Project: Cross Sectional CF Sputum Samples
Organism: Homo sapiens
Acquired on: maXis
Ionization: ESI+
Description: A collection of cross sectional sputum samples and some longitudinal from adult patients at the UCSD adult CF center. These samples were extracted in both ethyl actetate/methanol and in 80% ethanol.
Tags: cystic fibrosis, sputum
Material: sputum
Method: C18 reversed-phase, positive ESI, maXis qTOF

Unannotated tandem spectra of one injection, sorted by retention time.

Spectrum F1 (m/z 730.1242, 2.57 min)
74.916 14
127.057 26
129.037 22
129.074 18
142.089 17
147.048 35
148.103 13
155.054 52
197.139 13
226.898 15
229.125 14
243.117 15
244.112 100
245.063 14
245.114 28
252.117 21
328.124 14
331.149 43
364.181 13
417.158 13
427.761 13
488.213 13
508.789 13
518.720 15
520.804 16
667.178 14
710.817 13
727.401 14

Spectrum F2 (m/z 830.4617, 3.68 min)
120.046 15
169.105 20
171.084 16
197.107 39
201.097 19
225.098 24
230.141 12
243.116 12
245.073 12
279.118 100
279.152 15
280.121 38
290.131 13
292.157 14
302.150 12
328.211 30
356.210 32
357.207 12
374.747 13
415.231 15
420.206 13
421.208 12
453.260 52
475.249 32
534.485 14
552.343 24
553.335 13
595.281 12

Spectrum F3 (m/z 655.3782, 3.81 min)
86.058 25
129.076 21
167.063 19
229.132 41
243.120 31
246.074 26
325.175 24
341.215 19
345.140 17
359.165 45
440.287 22
442.256 48
443.262 19
458.229 31
459.229 22
472.250 100
505.212 17
526.296 31
527.310 18
528.286 21
543.326 25
555.297 20
555.348 17
556.299 25
571.320 45
572.331 26
573.328 17
622.353 31

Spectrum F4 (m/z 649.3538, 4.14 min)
86.061 15
124.052 16
132.071 28
136.042 15
136.060 15
157.064 14
170.066 13
217.061 15
217.118 100
218.116 14
219.112 26
229.135 15
245.114 38
301.038 15
337.092 53
338.090 16
342.184 18
393.037 14
412.098 13
418.170 15
443.055 13
445.225 14
485.266 20
485.734 16
498.998 16
541.300 15
600.804 14
611.405 14

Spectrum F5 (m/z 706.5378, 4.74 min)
84.044 13
124.968 11
136.044 12
148.822 10
184.049 100
184.199 11
185.051 13
187.000 11
197.139 10
201.097 14
212.084 11
235.083 11
269.076 13
285.908 12
288.274 14
365.115 11
373.428 10
390.224 10
400.147 14
419.234 21
434.141 14
496.306 13
513.882 13
526.336 11
531.053 12
540.084 11
554.810 17
573.165 12

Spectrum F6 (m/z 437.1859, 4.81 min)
74.085 3
80.912 5
93.005 3
93.023 2
107.053 2
109.060 2
121.058 2
123.086 3
133.956 2
135.051 2
145.069 2
162.992 2
169.022 3
177.104 3
184.069 3
222.209 2
246.070 2
259.074 3
269.265 2
278.082 2
303.104 10
304.108 2
313.211 2
334.175 2
372.215 2
407.185 2
435.683 2
437.184 100

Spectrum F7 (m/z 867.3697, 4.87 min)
437.181 2
453.161 100
454.164 32
454.282 3
455.161 19
456.162 2

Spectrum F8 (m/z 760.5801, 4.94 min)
86.056 6
168.036 6
180.983 6
184.050 100
185.050 7
186.060 6
194.979 6
211.020 7
222.867 7
225.102 10
244.949 7
330.179 7
347.146 6
358.182 6
361.137 6
404.954 6
419.305 6
437.185 39
438.190 15
452.178 7
501.212 6
520.057 6
530.211 7
552.499 6
583.347 6
588.226 6
632.784 6
760.584 7

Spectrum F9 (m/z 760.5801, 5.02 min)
116.149 7
121.955 6
127.010 6
138.024 5
141.053 6
167.012 5
184.050 100
185.054 17
186.234 5
196.071 11
204.060 5
206.887 6
215.077 6
239.084 6
264.264 6
311.116 7
313.095 7
320.946 6
340.940 6
345.156 7
345.237 6
347.146 6
402.780 6
408.172 7
672.360 6
687.287 7
698.485 6
760.576 7

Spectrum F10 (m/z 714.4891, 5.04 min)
119.055 7
140.039 4
153.065 4
184.046 7
184.069 5
185.063 3
211.127 4
211.183 7
236.867 3
237.964 3
247.147 4
253.257 7
261.136 3
264.251 7
282.263 100
282.964 4
283.268 42
284.272 11
285.192 4
299.151 5
300.275 13
301.282 9
311.118 13
313.110 4
344.875 3
355.958 4
381.112 4
437.174 3

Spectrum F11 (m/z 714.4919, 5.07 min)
119.056 6
120.056 5
129.020 5
135.047 6
166.019 5
167.010 5
184.049 7
216.049 4
228.750 6
238.234 6
252.247 6
264.252 5
265.237 5
280.115 5
282.092 5
282.264 100
283.265 24
300.277 17
301.285 12
305.140 4
314.105 5
316.308 5
338.258 5
400.183 6
417.044 5
436.202 6
437.180 7
601.316 4

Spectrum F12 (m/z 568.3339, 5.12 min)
77.883 13
86.059 12
87.064 11
88.011 11
104.072 11
136.093 10
146.952 23
149.104 10
153.075 11
167.962 12
184.051 100
185.052 10
189.140 11
199.145 12
223.093 14
258.092 16
279.174 10
284.125 10
289.129 11
316.306 12
338.282 11
397.214 12
401.039 10
451.273 16
481.228 14
495.656 11
509.209 13
527.240 10
